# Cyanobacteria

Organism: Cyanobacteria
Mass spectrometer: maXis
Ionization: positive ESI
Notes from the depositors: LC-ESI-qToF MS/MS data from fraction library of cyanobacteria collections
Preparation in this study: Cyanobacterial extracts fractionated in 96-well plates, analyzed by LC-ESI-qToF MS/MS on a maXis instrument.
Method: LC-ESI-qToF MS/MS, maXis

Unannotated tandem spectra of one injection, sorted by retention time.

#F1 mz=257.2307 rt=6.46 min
100.077  36%
103.078  37%
110.109  34%
125.133  32%
133.099  33%
135.116  36%
147.114  32%
156.991  33%
159.035  44%
163.104  36%
172.028  36%
189.171  36%
191.008  36%
199.154  44%
205.098  41%
215.172  35%
235.131  44%
240.272  56%
241.192  33%
242.140  41%
255.217  33%
257.232  100%

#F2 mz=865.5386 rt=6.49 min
78.108  16%
147.118  13%
151.152  13%
161.128  13%
167.055  16%
219.072  13%
257.232  33%
259.240  16%
267.218  13%
275.232  17%
285.082  13%
292.125  15%
295.037  13%
314.143  15%
395.143  13%
571.271  25%
589.280  100%
590.285  47%
591.268  14%
592.306  22%
849.560  20%
863.515  21%

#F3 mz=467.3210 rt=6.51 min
123.120  23%
124.114  25%
161.138  23%
169.097  25%
207.021  23%
210.105  29%
271.170  25%
275.233  23%
281.248  23%
343.982  27%
385.241  23%
388.216  26%
405.239  37%
409.241  30%
426.322  24%
433.258  26%
433.771  27%
440.074  24%
443.936  25%
447.294  24%
464.313  39%
465.305  100%

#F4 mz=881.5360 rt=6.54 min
159.116  14%
189.169  14%
191.181  15%
201.165  20%
257.228  100%
258.232  26%
261.044  13%
269.045  14%
271.246  15%
313.031  16%
335.095  18%
450.252  14%
467.311  38%
468.326  14%
545.274  14%
551.235  14%
569.250  21%
587.265  14%
588.277  17%
589.276  25%
846.502  20%
879.506  31%

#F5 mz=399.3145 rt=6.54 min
123.113  7%
129.069  8%
137.055  6%
164.863  7%
195.127  8%
225.132  8%
237.125  6%
239.842  8%
249.153  8%
257.222  6%
260.244  6%
271.153  7%
293.061  8%
305.184  7%
356.229  9%
357.692  7%
361.655  7%
374.230  8%
391.689  7%
396.311  12%
397.290  38%
399.310  100%

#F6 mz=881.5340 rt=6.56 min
137.131  21%
149.131  20%
159.116  23%
161.135  37%
203.179  36%
214.175  27%
215.175  22%
255.209  67%
257.225  100%
258.230  53%
275.236  28%
467.307  29%
525.261  22%
543.274  20%
569.253  37%
572.267  37%
590.284  30%
591.306  22%
607.280  23%
783.489  21%
865.508  24%
879.500  28%

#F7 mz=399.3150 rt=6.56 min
133.088  10%
139.068  6%
147.119  8%
155.037  9%
190.102  7%
192.003  8%
201.093  8%
201.166  9%
299.170  8%
315.190  6%
318.165  13%
323.148  8%
327.171  7%
329.240  6%
341.148  6%
342.145  6%
357.142  7%
363.279  6%
369.156  9%
394.300  9%
397.291  49%
399.309  100%

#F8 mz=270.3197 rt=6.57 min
99.080  3%
141.056  3%
145.067  5%
152.080  4%
155.084  5%
155.111  4%
157.063  4%
157.103  3%
171.021  4%
177.039  5%
197.010  4%
229.075  4%
231.137  3%
237.192  3%
240.079  4%
242.142  3%
249.131  5%
259.111  3%
270.316  100%

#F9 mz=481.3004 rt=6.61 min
136.080  36%
137.104  36%
191.116  33%
241.135  32%
302.096  32%
329.133  36%
367.248  34%
371.160  33%
425.269  34%
436.989  35%
439.756  32%
441.251  56%
441.298  42%
441.669  35%
442.295  36%
443.734  35%
462.234  33%
462.766  32%
463.820  32%
473.783  32%
478.273  94%
479.275  100%

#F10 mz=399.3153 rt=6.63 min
107.970  8%
133.070  7%
163.145  8%
163.152  7%
199.075  9%
199.980  7%
243.173  8%
243.209  7%
257.228  7%
299.165  8%
299.195  8%
321.251  7%
324.133  9%
325.198  8%
336.825  7%
353.668  8%
360.215  8%
373.137  9%
376.177  10%
380.198  8%
397.230  8%
397.292  100%

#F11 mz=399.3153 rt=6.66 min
86.926  10%
109.102  7%
136.115  7%
146.112  7%
179.108  7%
181.184  7%
186.122  8%
280.117  8%
299.164  7%
306.130  8%
318.176  7%
319.196  8%
319.278  7%
324.914  8%
328.190  8%
343.154  7%
357.687  8%
360.191  7%
369.661  9%
371.244  7%
397.237  7%
397.293  100%

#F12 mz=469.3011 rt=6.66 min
137.134  23%
152.065  24%
163.158  28%
176.148  25%
227.065  22%
254.118  25%
255.135  22%
257.226  29%
269.121  25%
269.144  20%
273.159  20%
354.173  26%
393.715  23%
421.701  26%
426.275  21%
435.051  26%
451.318  32%
466.533  46%
467.271  36%
467.309  100%
467.375  22%
467.540  52%

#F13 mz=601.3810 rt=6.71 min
149.101  4%
250.099  4%
274.226  4%
279.077  7%
327.946  4%
409.196  4%
424.162  4%
425.195  4%
441.243  4%
467.247  5%
481.289  7%
482.299  5%
493.296  4%
527.325  9%
528.334  6%
541.311  4%
555.330  67%
556.332  20%
557.343  8%
562.377  4%
599.392  5%
601.372  100%

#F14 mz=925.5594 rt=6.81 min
131.089  16%
133.106  27%
163.117  16%
177.091  22%
257.226  100%
273.222  21%
276.239  31%
329.037  18%
561.289  17%
587.251  22%
604.257  18%
626.323  20%
879.559  25%
880.505  17%
903.540  25%
921.508  20%
922.015  79%
922.503  24%
922.554  23%
922.622  21%
923.005  25%
923.540  75%

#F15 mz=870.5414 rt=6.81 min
163.146  18%
201.159  18%
203.177  21%
251.024  20%
257.224  59%
259.238  19%
275.235  32%
301.034  37%
317.025  22%
317.064  35%
319.047  31%
557.255  17%
575.258  30%
576.263  20%
576.301  17%
589.280  25%
590.283  41%
595.315  25%
854.545  22%
866.524  100%
867.531  77%
868.536  35%

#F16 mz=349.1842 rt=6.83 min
122.932  4%
151.104  5%
175.148  5%
181.020  6%
209.110  5%
249.190  4%
252.133  5%
255.135  5%
259.717  5%
270.314  6%
299.147  5%
315.106  4%
317.141  6%
327.196  5%
329.710  4%
333.298  7%
334.300  4%
337.844  6%
347.129  8%
347.201  6%
347.259  4%
349.180  100%

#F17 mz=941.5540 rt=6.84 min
99.080  27%
161.138  25%
205.163  25%
276.250  33%
404.226  26%
449.272  32%
451.283  72%
483.277  41%
495.242  35%
533.311  34%
631.229  28%
869.558  25%
888.507  27%
895.537  38%
897.550  34%
905.506  28%
927.571  31%
935.996  28%
937.546  50%
938.513  49%
939.453  26%
939.555  100%

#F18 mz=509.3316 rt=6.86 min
219.063  21%
221.059  20%
257.227  35%
276.280  20%
329.134  20%
413.207  21%
426.271  21%
456.272  25%
457.747  21%
460.235  23%
460.717  21%
464.254  35%
465.329  21%
467.313  32%
470.297  21%
476.441  21%
477.245  23%
479.268  41%
485.757  23%
488.278  22%
507.258  22%
507.327  100%

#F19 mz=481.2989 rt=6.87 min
91.054  78%
137.064  82%
163.038  82%
209.114  70%
213.127  76%
257.046  69%
267.072  90%
272.015  82%
272.186  82%
296.111  67%
316.131  70%
333.658  78%
365.207  76%
367.041  91%
367.182  73%
409.662  96%
413.037  78%
416.194  73%
443.260  72%
469.270  85%
479.266  100%
479.315  75%

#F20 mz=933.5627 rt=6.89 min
255.211  19%
257.226  52%
275.149  19%
355.290  20%
611.265  25%
612.272  19%
613.264  28%
631.262  18%
657.305  29%
860.497  26%
887.502  30%
888.498  24%
889.481  100%
890.487  52%
891.492  34%
907.502  32%
915.534  33%
917.563  29%
929.567  21%
930.523  31%
931.504  20%
931.572  20%

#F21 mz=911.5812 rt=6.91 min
189.163  15%
257.227  90%
258.229  22%
275.235  23%
285.035  15%
287.056  12%
315.049  26%
316.049  12%
543.271  14%
571.269  35%
573.287  12%
577.290  16%
589.276  15%
591.292  17%
631.284  37%
632.291  29%
635.319  26%
837.532  15%
907.526  25%
908.527  19%
909.545  31%
911.568  100%

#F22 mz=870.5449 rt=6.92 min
119.085  15%
187.145  16%
189.164  15%
214.175  14%
255.211  19%
257.228  100%
260.250  10%
275.237  21%
287.055  11%
301.071  11%
315.050  10%
319.047  14%
557.251  20%
575.255  22%
590.282  14%
593.289  12%
850.507  14%
851.535  12%
853.540  11%
866.531  62%
867.527  75%
868.515  42%

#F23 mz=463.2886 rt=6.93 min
119.089  8%
172.122  7%
175.146  9%
189.162  12%
190.179  8%
212.086  7%
231.114  8%
239.169  11%
279.079  9%
301.215  8%
320.175  7%
331.259  8%
374.249  7%
417.783  9%
424.240  7%
425.304  8%
433.385  9%
443.322  7%
444.331  7%
461.265  11%
461.328  8%
463.282  100%

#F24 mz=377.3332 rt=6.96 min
113.130  8%
133.087  14%
134.089  7%
147.114  8%
151.090  8%
151.107  8%
152.102  7%
177.114  18%
191.086  6%
195.122  100%
196.124  8%
253.199  7%
260.179  10%
284.149  7%
323.148  10%
325.162  8%
327.175  7%
334.658  8%
348.209  6%
353.278  8%
357.714  7%
375.698  7%

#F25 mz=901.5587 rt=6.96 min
133.099  50%
203.180  32%
257.228  100%
258.234  31%
315.145  37%
339.236  30%
563.294  35%
583.266  99%
584.289  29%
590.285  29%
607.296  36%
625.284  47%
627.249  42%
628.258  47%
859.509  54%
860.496  45%
865.517  50%
866.531  45%
880.529  34%
883.525  70%
884.534  42%
899.531  33%

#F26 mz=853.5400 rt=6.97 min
149.131  11%
215.175  12%
257.223  30%
267.208  10%
296.193  11%
349.177  64%
350.176  28%
351.247  10%
355.285  42%
409.272  14%
481.295  24%
482.295  12%
513.334  10%
527.331  100%
528.328  47%
558.311  10%
834.498  12%
835.568  10%
849.528  11%
851.453  10%
851.538  13%
853.531  18%

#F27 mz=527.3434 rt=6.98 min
151.007  1%
184.079  1%
257.229  2%
275.233  1%
389.180  1%
424.756  1%
461.234  1%
475.237  1%
475.803  1%
481.291  10%
481.411  1%
481.765  1%
482.296  5%
483.302  2%
484.753  1%
494.279  1%
494.822  1%
503.791  1%
514.385  1%
524.291  1%
525.302  5%
527.336  100%

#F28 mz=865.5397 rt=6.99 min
133.102  28%
159.126  22%
257.227  63%
259.245  39%
260.243  22%
355.282  52%
356.279  21%
357.289  35%
363.248  21%
557.247  33%
575.276  70%
576.268  25%
576.300  34%
589.281  100%
590.282  21%
591.286  23%
593.302  20%
845.493  24%
851.540  67%
852.512  21%
863.529  30%
863.594  24%

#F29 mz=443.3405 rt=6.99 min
129.071  6%
150.096  6%
151.072  7%
169.088  7%
187.112  7%
191.138  7%
201.130  7%
201.169  6%
217.115  7%
271.166  8%
283.170  7%
295.208  6%
331.140  6%
365.224  7%
388.446  8%
399.244  8%
401.686  7%
411.235  7%
423.301  7%
441.258  7%
441.765  11%
443.336  100%

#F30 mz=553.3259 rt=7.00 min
162.069  55%
201.166  75%
249.044  95%
257.220  87%
259.060  62%
277.075  95%
277.117  59%
303.081  84%
305.109  75%
330.249  62%
349.079  56%
426.271  60%
479.239  57%
491.259  66%
494.260  91%
502.261  56%
510.284  59%
511.257  60%
512.784  66%
535.299  62%
551.298  71%
551.350  100%

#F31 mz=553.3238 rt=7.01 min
123.115  79%
151.038  41%
209.076  41%
227.137  42%
233.075  39%
249.036  100%
263.125  62%
277.069  49%
278.072  39%
289.073  42%
315.297  39%
339.223  44%
407.189  52%
471.256  41%
483.304  62%
489.757  41%
493.256  57%
504.757  43%
510.259  40%
531.777  40%
535.101  45%
551.346  75%

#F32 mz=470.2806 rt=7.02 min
101.058  67%
132.978  66%
135.125  88%
149.059  85%
161.133  70%
177.098  87%
189.094  66%
270.164  66%
285.220  69%
327.182  81%
339.181  79%
387.215  81%
406.735  75%
429.268  81%
433.704  73%
439.292  76%
447.738  76%
449.740  69%
467.220  88%
467.314  70%
467.371  73%
468.304  100%

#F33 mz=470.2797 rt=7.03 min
172.179  39%
173.055  39%
187.156  43%
194.027  98%
209.128  43%
221.086  59%
247.230  43%
248.114  39%
270.115  48%
275.252  47%
315.152  45%
328.155  39%
367.221  44%
377.285  44%
404.715  40%
433.306  39%
437.267  41%
464.287  43%
467.301  100%
467.538  79%
468.305  97%
468.547  66%

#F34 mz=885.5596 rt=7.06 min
149.129  16%
257.225  15%
258.234  28%
273.223  17%
297.043  16%
311.257  17%
355.279  29%
356.282  15%
409.273  16%
592.289  18%
605.275  29%
606.271  20%
607.282  30%
850.523  17%
865.550  29%
867.536  31%
870.567  18%
875.018  18%
881.516  39%
882.521  54%
883.030  23%
883.534  100%

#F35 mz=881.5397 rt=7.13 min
201.165  49%
255.205  36%
257.225  73%
259.246  77%
275.234  55%
419.224  32%
449.269  40%
565.264  31%
575.294  34%
587.261  60%
589.273  36%
605.268  59%
609.303  71%
610.302  39%
823.533  32%
837.515  34%
849.512  33%
865.519  100%
866.534  35%
867.542  60%
868.103  32%
879.533  80%

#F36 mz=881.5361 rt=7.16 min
187.148  10%
215.180  9%
255.207  11%
257.225  44%
258.231  8%
259.243  10%
331.046  9%
455.306  8%
575.305  10%
587.259  17%
588.267  14%
589.293  9%
591.291  12%
592.290  8%
605.275  24%
606.284  16%
607.290  8%
609.298  9%
837.527  13%
838.537  17%
867.544  14%
881.526  100%

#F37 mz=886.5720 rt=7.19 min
147.114  22%
257.226  100%
258.231  26%
271.245  15%
275.240  18%
297.046  17%
317.066  20%
333.060  15%
528.258  15%
573.294  23%
591.299  46%
592.306  19%
609.303  24%
838.530  13%
850.530  20%
867.544  31%
868.546  15%
869.555  25%
881.530  13%
882.522  44%
883.523  27%
884.547  21%

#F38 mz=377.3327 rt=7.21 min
89.062  8%
106.960  7%
107.071  7%
129.073  8%
133.086  33%
151.099  9%
177.111  11%
178.119  7%
183.118  7%
183.211  11%
195.124  100%
195.164  7%
196.129  7%
253.146  7%
272.975  7%
285.210  7%
297.144  7%
318.174  7%
337.220  7%
360.192  8%
375.162  7%
375.195  9%

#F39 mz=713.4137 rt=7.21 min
149.092  8%
181.104  5%
183.076  5%
187.118  5%
213.127  5%
255.174  6%
259.136  8%
295.168  5%
355.193  10%
356.192  5%
369.165  7%
382.207  6%
471.257  6%
537.785  6%
605.232  5%
636.371  5%
646.392  5%
653.381  6%
686.347  5%
711.378  11%
711.430  16%
713.404  100%

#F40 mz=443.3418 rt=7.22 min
149.060  64%
153.093  60%
159.117  52%
161.093  51%
167.033  100%
192.111  53%
202.080  52%
203.176  50%
207.104  62%
243.142  51%
253.219  51%
259.253  56%
267.076  52%
269.162  56%
298.229  53%
340.414  53%
356.177  52%
374.169  54%
405.280  58%
409.784  63%
411.302  52%
441.270  92%

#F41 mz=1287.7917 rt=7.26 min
257.226  100%
395.259  27%
397.276  27%
413.282  19%
837.465  24%
838.458  21%
839.476  20%
855.485  29%
857.488  19%
858.516  27%
975.506  36%
976.504  24%
993.510  35%
994.531  27%
996.531  29%
1233.734  19%
1234.746  34%
1251.752  33%
1252.755  28%
1269.754  56%
1270.766  47%
1271.768  31%

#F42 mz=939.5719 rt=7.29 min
161.020  41%
202.115  37%
328.980  34%
329.034  34%
430.182  34%
437.271  100%
453.254  81%
454.259  65%
481.256  39%
482.255  52%
663.311  76%
664.318  44%
665.288  43%
665.322  81%
867.526  35%
895.564  42%
905.509  40%
907.530  34%
921.569  43%
935.609  39%
936.535  38%
937.550  61%

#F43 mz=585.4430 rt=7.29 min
72.030  55%
119.087  42%
133.101  51%
159.120  54%
181.097  48%
183.093  60%
183.120  47%
187.147  45%
215.066  50%
223.117  44%
240.097  44%
266.203  50%
287.108  51%
288.134  43%
312.067  50%
543.235  47%
547.327  47%
550.245  55%
551.287  45%
567.488  46%
583.311  100%
583.826  53%

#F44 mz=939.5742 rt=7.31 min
257.225  24%
258.226  20%
275.240  17%
437.264  26%
453.263  46%
481.251  24%
481.295  53%
661.305  21%
663.314  40%
664.319  21%
865.542  20%
875.557  20%
895.499  20%
895.569  38%
896.586  28%
905.486  20%
910.542  21%
927.478  18%
935.534  34%
936.501  17%
936.558  35%
937.541  100%

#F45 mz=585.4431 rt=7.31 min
139.110  9%
145.106  11%
160.126  7%
173.125  8%
190.962  8%
201.107  8%
217.997  9%
275.235  9%
281.110  10%
301.070  7%
304.218  8%
312.134  9%
357.668  8%
424.665  7%
521.432  7%
542.237  8%
544.398  10%
552.778  8%
553.847  10%
582.369  10%
583.351  8%
585.435  100%

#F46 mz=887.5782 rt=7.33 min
149.132  24%
165.126  29%
189.165  25%
257.227  75%
275.240  51%
276.245  26%
317.059  25%
427.286  30%
445.294  27%
467.276  28%
591.298  32%
593.310  31%
851.548  31%
866.519  34%
867.538  79%
868.544  46%
869.558  100%
870.562  77%
871.563  44%
883.559  40%
884.557  34%
885.553  88%

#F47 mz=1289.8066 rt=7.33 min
161.133  10%
255.215  8%
257.227  8%
316.245  13%
355.103  8%
472.930  11%
616.323  8%
697.382  8%
743.456  11%
828.539  8%
865.497  8%
869.419  9%
982.540  9%
1013.545  15%
1015.552  8%
1024.031  8%
1155.505  9%
1271.753  15%
1272.789  14%
1284.796  8%
1285.816  9%
1289.789  100%

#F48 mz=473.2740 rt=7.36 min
107.083  7%
135.116  10%
150.062  6%
186.138  7%
187.144  6%
191.179  6%
195.176  7%
309.111  6%
335.150  6%
338.155  7%
392.153  7%
408.278  7%
413.248  8%
421.260  6%
427.224  6%
445.734  6%
450.246  6%
453.253  6%
454.250  8%
455.257  8%
471.322  12%
473.267  100%

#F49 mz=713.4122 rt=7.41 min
123.051  52%
156.090  56%
199.069  54%
203.073  53%
245.112  73%
260.179  57%
291.088  53%
311.161  52%
347.934  59%
351.194  88%
355.190  62%
368.198  52%
413.239  52%
419.232  54%
475.360  51%
653.381  60%
667.348  53%
690.392  52%
693.901  62%
707.408  51%
711.355  70%
711.424  100%

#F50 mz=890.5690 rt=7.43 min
137.132  40%
173.021  41%
178.140  40%
193.154  42%
195.043  41%
229.197  43%
257.225  100%
259.244  68%
283.143  39%
419.195  40%
427.253  43%
443.326  40%
450.261  43%
528.207  39%
611.257  40%
615.311  40%
678.406  43%
851.529  43%
873.534  87%
887.492  52%
887.567  86%
888.517  43%

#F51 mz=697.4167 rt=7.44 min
139.110  7%
150.101  6%
155.109  7%
157.098  7%
209.130  7%
211.150  7%
263.143  6%
270.131  6%
288.212  7%
294.176  6%
311.165  7%
389.218  11%
453.245  7%
481.288  9%
508.250  7%
541.288  9%
554.330  7%
573.846  6%
635.491  8%
639.401  6%
689.916  7%
695.389  100%

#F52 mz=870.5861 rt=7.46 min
187.147  6%
190.171  6%
201.164  11%
257.228  26%
258.230  9%
275.239  10%
316.090  6%
427.283  8%
529.258  6%
550.315  10%
574.321  9%
575.305  10%
589.279  14%
590.281  18%
591.283  10%
591.333  7%
592.328  43%
593.326  20%
594.329  7%
866.527  100%
867.530  93%
868.567  44%

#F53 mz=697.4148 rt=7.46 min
121.105  8%
137.134  9%
149.101  8%
194.107  8%
227.137  7%
229.118  9%
263.167  8%
288.928  8%
355.167  8%
419.971  8%
464.703  8%
495.252  7%
497.025  8%
516.233  9%
542.301  8%
615.407  9%
635.375  9%
636.379  24%
655.332  7%
679.412  8%
695.390  100%
695.483  10%

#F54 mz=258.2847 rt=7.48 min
133.086  38%
134.938  44%
137.963  43%
146.078  35%
158.977  45%
184.064  61%
188.079  46%
189.168  86%
197.025  50%
205.089  35%
214.918  38%
219.092  65%
232.987  39%
236.925  39%
240.993  34%
241.187  50%
242.230  36%
244.058  36%
247.143  50%
256.124  40%
256.261  100%
256.304  34%

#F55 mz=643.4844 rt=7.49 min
147.083  5%
153.073  4%
179.074  5%
195.118  4%
200.098  4%
215.052  6%
225.188  5%
237.165  5%
238.174  5%
320.164  4%
343.225  5%
486.239  5%
528.294  5%
575.211  6%
601.367  7%
602.366  5%
608.250  6%
622.365  5%
640.410  15%
640.478  5%
641.466  5%
643.475  100%

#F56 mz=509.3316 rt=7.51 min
174.136  58%
231.153  49%
249.027  48%
259.304  61%
271.090  55%
271.150  48%
323.125  47%
357.131  72%
374.306  52%
409.236  51%
412.245  66%
436.722  46%
448.837  48%
461.084  60%
465.299  53%
469.391  53%
477.293  49%
489.286  57%
490.281  46%
507.312  84%
507.374  68%
507.796  100%

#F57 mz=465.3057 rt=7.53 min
124.124  51%
197.055  54%
234.097  49%
242.279  47%
250.124  54%
279.129  47%
295.092  43%
315.127  49%
318.155  56%
340.917  43%
351.258  49%
357.281  49%
393.203  42%
394.146  47%
406.214  70%
425.269  60%
432.316  53%
445.236  46%
456.323  68%
462.261  43%
463.286  100%
463.472  59%

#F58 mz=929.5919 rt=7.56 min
187.147  24%
257.224  22%
359.081  19%
507.271  17%
543.277  17%
589.295  17%
607.324  53%
617.314  40%
635.325  39%
837.533  19%
838.522  21%
866.567  22%
867.568  24%
868.582  21%
883.568  76%
884.570  42%
890.562  23%
893.550  20%
911.562  100%
912.566  73%
913.572  24%
927.546  20%

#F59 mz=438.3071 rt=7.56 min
139.073  19%
162.054  53%
163.062  100%
163.147  20%
164.070  56%
172.098  20%
189.094  20%
195.065  21%
235.094  21%
263.133  20%
270.066  21%
283.180  20%
285.186  18%
330.195  26%
350.776  22%
373.125  21%
398.353  18%
406.233  21%
418.320  24%
425.301  21%
435.281  18%
436.277  25%

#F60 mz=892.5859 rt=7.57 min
137.066  7%
214.996  6%
257.226  15%
305.062  6%
449.261  16%
450.272  7%
451.281  10%
452.287  7%
454.254  12%
456.350  15%
465.298  100%
466.297  26%
467.268  8%
477.284  9%
507.291  7%
583.296  7%
604.295  7%
614.290  7%
617.289  8%
888.572  9%
889.549  13%
890.541  14%

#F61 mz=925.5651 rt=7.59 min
257.227  49%
258.226  21%
261.042  23%
275.230  24%
449.264  25%
465.294  80%
466.304  19%
480.292  19%
481.292  100%
482.297  37%
562.270  17%
607.335  32%
617.306  20%
865.557  19%
883.570  34%
884.571  18%
890.530  21%
911.565  67%
912.571  31%
922.003  49%
923.012  19%
923.529  23%

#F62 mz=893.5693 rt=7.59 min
189.164  12%
275.242  11%
385.657  13%
427.291  26%
450.267  17%
451.278  20%
455.288  12%
456.342  15%
457.337  13%
465.293  100%
466.303  32%
468.313  15%
545.284  16%
557.257  13%
589.271  14%
614.290  12%
616.311  20%
674.937  12%
889.477  17%
889.525  12%
890.557  49%
891.537  51%

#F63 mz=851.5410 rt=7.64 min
149.061  12%
175.148  12%
177.171  12%
187.144  18%
204.182  13%
257.222  36%
281.023  13%
352.100  12%
409.272  21%
468.278  14%
487.248  14%
512.300  14%
557.255  43%
558.249  12%
559.242  13%
561.292  16%
573.291  35%
833.500  44%
834.512  19%
835.508  13%
849.526  100%
849.687  12%
